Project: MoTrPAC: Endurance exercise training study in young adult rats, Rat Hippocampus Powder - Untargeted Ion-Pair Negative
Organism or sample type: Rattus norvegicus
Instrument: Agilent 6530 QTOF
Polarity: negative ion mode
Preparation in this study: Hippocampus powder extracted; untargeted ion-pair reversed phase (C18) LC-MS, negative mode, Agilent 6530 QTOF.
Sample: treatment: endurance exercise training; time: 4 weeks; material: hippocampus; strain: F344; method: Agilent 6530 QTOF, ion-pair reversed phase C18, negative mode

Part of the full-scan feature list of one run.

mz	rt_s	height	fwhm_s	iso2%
538.026	420	2.1e3	11	-
701.983	420	2.0e3	9	-
753.181	420	2.0e3	9	-
1149.059	420	1.9e3	6	-
1009.065	420	1.7e3	8	-
629.116	420	1.6e3	11	-
1129.028	420	1.5e3	5	-
1143.043	420	1.4e3	5	-
596.902	420	1.3e3	10	-
628.031	420	1.3e3	6	-
979.082	420	1.3e3	9	-
791.990	420	1.2e3	5	-
853.080	420	1.1e3	13	-
807.061	420	1.0e3	9	-
1165.028	420	1.0e3	7	-
1136.122	420	9.2e2	8	-
687.971	420	9.2e2	6	-
1127.078	420	9.2e2	7	-
553.995	420	8.8e2	9	-
558.078	421	3.6e3	8	-
441.054	421	3.4e3	10	-
1015.086	421	3.1e3	9	-
456.018	421	2.7e3	10	-
1001.069	421	2.5e3	7	-
680.002	421	2.2e3	8	-
819.996	421	2.2e3	9	-
442.050	421	2.1e3	9	-
178.885	421	2.0e3	14	-
865.160	421	2.0e3	5	-
589.994	421	2.0e3	9	-
672.004	421	2.0e3	10	-
813.975	421	2.0e3	8	-
880.014	421	1.6e3	7	-
791.099	421	1.6e3	9	-
889.080	421	1.6e3	4	-
963.112	421	1.5e3	10	-
887.143	421	1.5e3	5	-
1113.060	421	1.5e3	6	-
933.936	421	1.5e3	5	-
316.096	421	1.4e3	7	-
378.935	421	1.4e3	11	-
1131.022	421	1.2e3	5	-
957.969	421	1.2e3	19	-
947.949	421	1.1e3	10	-
1023.058	421	1.1e3	6	-
229.012	422	3.2e3	17	-
78.960	422	2.9e3	11	-
560.010	422	2.1e3	6	-
1051.947	422	1.8e3	14	-
490.927	422	1.6e3	10	-
1037.070	422	1.5e3	7	-
222.979	422	1.5e3	11	-
692.055	422	1.4e3	5	-
798.018	422	1.2e3	11	-
799.961	422	1.2e3	6	-
1151.011	422	1.2e3	5	-
804.046	422	1.1e3	4	-
484.911	422	1.1e3	9	-
1171.046	422	1.0e3	5	-
550.947	422	9.0e2	11	-
723.966	422	8.9e2	6	-
1067.912	422	8.9e2	7	-
110.986	423	2.6e3	16	-
244.960	423	2.0e3	10	-
708.006	423	1.7e3	9	-
805.979	423	1.7e3	7	-
96.971	423	1.6e3	27	-
596.009	423	1.6e3	7	-
1032.991	423	1.2e3	12	-
939.957	423	1.2e3	7	-
841.981	423	1.2e3	7	-
917.975	423	1.1e3	6	-
486.049	423	1.1e3	10	-
602.930	423	1.1e3	6	-
953.978	423	1.1e3	5	-
341.003	423	9.6e2	12	-
911.948	423	9.4e2	5	-
572.094	424	2.0e3	6	-
476.912	424	1.2e3	10	-
508.027	424	1.1e3	5	-
506.897	424	1.1e3	7	-
423.026	424	1.1e3	6	-
498.892	425	1.0e3	5	-
474.978	425	9.4e2	7	-
243.028	426	1.7e3	11	-
496.960	426	1.4e3	11	-
362.987	426	1.3e3	10	-
512.915	426	1.1e3	6	-
630.936	426	8.9e2	7	-
1037.933	427	1.4e3	13	-
611.145	427	1.2e3	19	-
347.104	428	3.4e3	6	-
672.263	428	2.4e3	6	-
914.101	428	1.9e3	12	-
1032.191	428	1.7e3	4	-
991.165	428	1.6e3	5	-
916.036	428	1.4e3	11	-
1010.210	429	3.7e3	6	-
930.055	429	2.7e3	4	-
908.072	429	1.9e3	6	-
856.098	429	1.6e3	12	-
1086.135	429	1.5e3	13	-
812.039	429	1.5e3	11	-
1028.026	429	1.2e3	5	-
696.012	429	1.2e3	11	-
300.048	429	1.0e3	9	-
178.019	429	9.3e2	6	-
576.031	430	3.4e3	10	-
468.129	430	3.2e3	10	-
818.058	430	1.9e3	12	-
1068.624	430	1.1e3	6	-
1016.641	430	1.0e3	10	-
652.046	431	1.8e3	6	-
328.937	431	1.8e3	10	-
700.075	431	1.4e3	11	-
955.114	431	1.2e3	9	-
1131.239	431	8.9e2	7	-
1083.122	431	8.8e2	12	-
820.089	432	1.8e3	10	-
578.027	432	1.5e3	11	-
408.012	432	1.3e3	6	-
809.152	432	1.3e3	11	-
1012.629	433	2.6e3	8	-
982.151	433	2.2e3	10	-
1064.625	433	1.7e3	10	-
880.033	433	1.2e3	15	-
766.085	433	1.2e3	11	-
698.078	434	3.5e3	12	-
601.077	434	2.9e3	8	-
1015.637	434	2.8e3	8	-
612.076	434	1.2e3	9	-
832.096	434	1.1e3	8	-
778.042	434	1.0e3	11	-
1071.628	434	9.8e2	7	-
730.088	434	9.7e2	14	-
638.025	435	3.0e3	13	-
954.614	435	1.9e3	9	-
802.027	435	1.7e3	7	-
1024.121	435	1.5e3	5	-
59.015	435	1.4e3	47	-
720.053	436	4.1e3	13	39
952.137	436	1.9e3	10	-
119.948	436	1.3e3	15	-
826.104	436	9.9e2	16	-
346.296	436	9.6e2	25	-
902.085	436	9.4e2	15	-
674.336	436	9.3e2	9	-
61.989	437	2.8e3	30	-
726.042	437	2.1e3	8	-
603.048	437	1.4e3	12	-
804.044	437	1.3e3	11	-
420.015	438	1.2e3	11	-
1141.105	438	1.1e3	7	-
960.081	438	9.1e2	12	-
645.095	439	3.6e3	7	-
1105.109	439	2.6e3	6	-
1029.115	439	2.5e3	7	-
1127.095	439	1.9e3	8	-
1023.100	439	1.5e3	8	34
404.048	439	1.3e3	9	-
344.024	439	1.0e3	7	-
259.023	440	2.8e3	9	-
604.055	440	1.8e3	8	-
966.093	440	1.7e3	8	-
1064.068	440	1.5e3	9	-
566.105	440	1.5e3	5	-
358.947	440	1.3e3	7	-
519.052	441	2.1e3	8	-
629.130	441	1.4e3	6	-
1041.063	441	1.2e3	8	-
426.029	441	1.0e3	12	-
145.014	442	1.3e3	10	-
173.009	442	1.3e3	11	-
1042.084	442	9.1e2	6	-
100.934	443	1.5e3	6	-
957.971	443	1.3e3	9	-
602.996	443	1.2e3	8	-
522.961	443	1.1e3	20	-
217.004	443	1.1e3	13	-
381.009	443	1.0e3	24	-
99.927	443	9.9e2	18	-
667.080	443	8.9e2	11	-
587.003	444	1.5e3	7	-
498.983	444	1.3e3	29	-
508.031	444	1.1e3	11	-
527.006	444	1.0e3	10	-
469.027	444	9.2e2	5	-
505.000	445	1.7e3	11	-
598.958	445	8.8e2	12	-
700.117	446	1.2e3	8	-
552.065	448	1.6e3	8	-
574.043	449	1.6e3	7	-
132.924	449	1.5e3	21	-
985.006	449	8.8e2	11	-
481.010	450	2.9e3	7	-
459.029	450	2.3e3	9	-
1024.006	450	1.7e3	7	-
187.982	450	1.4e3	11	-
606.994	450	1.4e3	10	-
600.974	450	1.2e3	9	-
408.986	450	1.0e3	10	-
474.961	450	9.7e2	7	-
601.105	450	8.9e2	6	-
852.967	450	8.8e2	7	-
229.012	451	3.2e3	10	-
914.103	451	9.8e2	5	-
733.009	451	9.6e2	9	-
350.110	452	1.6e3	11	-
579.000	452	1.3e3	13	-
654.993	452	1.3e3	11	-
580.127	452	1.2e3	7	-
550.112	452	1.0e3	5	-
281.081	453	1.8e3	8	-
497.005	453	1.4e3	16	-
490.991	455	1.2e3	17	-
580.987	455	1.2e3	17	-
572.989	456	1.6e3	15	-
221.031	457	1.7e3	6	-
463.011	458	2.0e3	13	-
1040.039	458	1.5e3	84	-
116.929	460	3.3e3	33	-
485.056	460	1.5e3	6	-
378.186	460	1.1e3	12	-
1062.019	460	9.3e2	47	-
482.082	461	3.1e3	7	-
748.080	461	1.2e3	5	-
577.015	461	1.1e3	8	-
587.014	461	1.1e3	12	-
565.011	461	1.1e3	7	-
652.077	461	1.1e3	4	-
604.971	461	9.9e2	10	-
682.134	462	3.9e3	6	-
608.117	462	2.9e3	6	-
498.054	462	2.5e3	4	-
779.187	462	2.4e3	4	-
630.098	462	2.3e3	6	-
476.066	462	2.3e3	7	-
214.181	462	2.1e3	12	-
478.023	462	2.1e3	5	-
726.101	462	1.8e3	6	-
511.022	462	1.7e3	20	-
564.084	462	1.6e3	6	-
986.127	462	1.6e3	7	-
685.154	462	1.3e3	5	-
463.075	462	1.3e3	9	-
622.120	462	1.3e3	6	-
651.037	462	1.3e3	6	-
480.985	462	1.3e3	6	-
580.053	462	1.2e3	6	-
726.987	462	1.1e3	8	-
494.200	462	1.0e3	5	-
306.076	462	1.0e3	7	-
540.045	462	9.8e2	5	-
801.165	462	9.7e2	6	-
682.091	463	2.8e3	6	-
363.008	463	2.4e3	9	-
303.032	463	2.2e3	4	-
603.000	463	1.7e3	10	-
115.921	463	1.4e3	9	-
964.098	463	1.3e3	7	-
511.224	463	1.1e3	9	-
622.991	463	1.0e3	11	-
793.035	463	9.0e2	12	-
585.044	464	3.6e3	6	-
438.994	464	2.9e3	9	-
639.129	464	2.9e3	7	-
607.026	464	2.9e3	6	53
520.996	464	2.1e3	11	-
489.038	464	2.1e3	10	-
920.138	464	1.7e3	7	-
942.123	464	1.7e3	6	34
358.949	464	1.5e3	11	-
496.192	464	1.4e3	11	-
578.191	464	1.3e3	9	-
889.036	464	1.3e3	7	-
423.023	464	1.2e3	4	-
1008.117	464	8.9e2	15	-
541.034	465	3.6e3	7	-
445.010	465	2.7e3	7	-
823.046	465	1.8e3	5	-
563.062	465	1.7e3	5	-
527.012	465	1.7e3	10	-
563.013	465	1.7e3	8	-
867.052	465	1.6e3	7	-
639.003	465	1.3e3	7	-
376.118	465	1.1e3	9	-
996.005	465	1.0e3	9	-
417.013	465	1.0e3	10	-
1171.054	465	9.8e2	6	-
356.992	465	9.8e2	7	-
454.173	465	9.2e2	14	-
168.991	466	1.5e3	6	-
711.029	466	1.3e3	6	-
400.964	466	9.8e2	5	-
617.024	466	9.2e2	6	-
429.021	467	2.8e3	7	-
548.097	467	2.8e3	6	-
570.079	467	1.9e3	5	-
1015.026	467	1.2e3	4	-
516.996	467	1.0e3	5	-
733.010	467	9.0e2	6	-
451.004	468	2.2e3	7	-
96.970	469	1.4e3	14	-
627.017	470	1.1e3	11	-
268.916	471	2.1e3	11	-
702.135	471	1.8e3	5	-
797.016	471	1.4e3	8	-
865.071	471	1.1e3	5	-
887.050	471	1.0e3	8	-
605.041	472	4.0e3	7	-
515.009	472	3.9e3	8	-
423.968	472	1.5e3	6	-
553.047	472	1.4e3	8	-
706.994	472	1.3e3	7	-
78.960	472	1.2e3	7	-
511.039	472	1.1e3	8	-
1121.052	472	1.1e3	7	-
700.156	472	1.1e3	7	-
1036.046	472	1.0e3	7	81
951.059	473	4.0e3	7	-
691.028	473	3.6e3	6	-
861.028	473	3.2e3	6	25
449.058	473	2.9e3	7	-
420.999	473	2.5e3	9	-
1185.056	473	2.0e3	7	-
1031.029	473	2.0e3	7	-
1163.079	473	1.6e3	7	-
503.000	473	1.6e3	7	-
524.982	473	1.5e3	7	-
685.010	473	1.4e3	7	-
1113.042	473	1.3e3	6	-
775.039	473	1.3e3	8	-
471.040	473	1.2e3	7	-
627.063	473	1.2e3	9	-
1143.035	473	1.1e3	6	-
907.093	473	1.0e3	4	-
1094.024	473	9.4e2	6	-
983.995	474	2.4e3	12	-
429.989	474	2.1e3	8	-
789.007	474	1.7e3	7	-
1100.044	474	1.6e3	7	-
599.987	474	1.1e3	7	-
769.988	474	9.3e2	5	-
946.011	474	9.2e2	5	-
754.025	475	3.4e3	13	-
422.955	475	3.3e3	7	-
427.014	475	2.7e3	7	-
767.023	475	1.7e3	7	-
1009.047	475	1.5e3	7	-
405.032	475	1.4e3	7	-
492.986	475	1.3e3	7	-
958.989	475	1.1e3	7	-
1135.020	475	1.1e3	6	61
1116.000	475	1.0e3	8	-
492.062	475	9.5e2	6	-
748.002	475	9.3e2	6	-
486.961	475	9.2e2	5	-
505.977	475	9.1e2	7	-
509.018	476	1.5e3	8	-
520.977	476	9.3e2	7	-
1054.014	478	2.1e3	6	-
810.996	480	1.4e3	6	-
1163.021	480	8.9e2	5	-
1092.103	481	1.6e3	7	-
532.009	482	2.2e3	7	-
899.068	482	1.4e3	7	-
903.056	482	9.6e2	7	-
623.041	482	9.0e2	7	-
833.010	483	1.9e3	6	-
817.057	486	3.7e3	5	-
769.073	486	2.9e3	4	-
733.085	486	2.5e3	4	-
1119.122	486	2.3e3	3	-
867.047	486	1.7e3	6	-
839.036	486	9.8e2	6	-
852.036	486	9.2e2	6	-
917.045	487	1.7e3	8	-
848.037	487	1.3e3	5	-
323.030	487	1.1e3	4	-
1084.115	488	1.1e3	6	-
902.039	488	1.0e3	5	-
911.029	488	9.9e2	6	-
1051.945	488	9.4e2	24	-
699.073	489	2.4e3	7	-
721.056	489	1.4e3	9	-
130.945	497	1.4e3	16	-
422.998	497	1.3e3	7	-
507.973	499	1.1e3	7	-
463.010	500	1.6e3	17	-
587.004	500	9.8e2	19	-
643.249	501	9.7e2	6	-
958.320	501	9.6e2	10	-
658.261	502	1.1e3	9	-
505.002	506	1.2e3	8	-
381.009	507	1.1e3	19	-
611.143	507	9.3e2	15	-
1163.103	509	3.6e3	3	-
516.010	509	2.8e3	4	-
1079.138	510	4.0e3	13	-
794.061	510	3.3e3	14	-
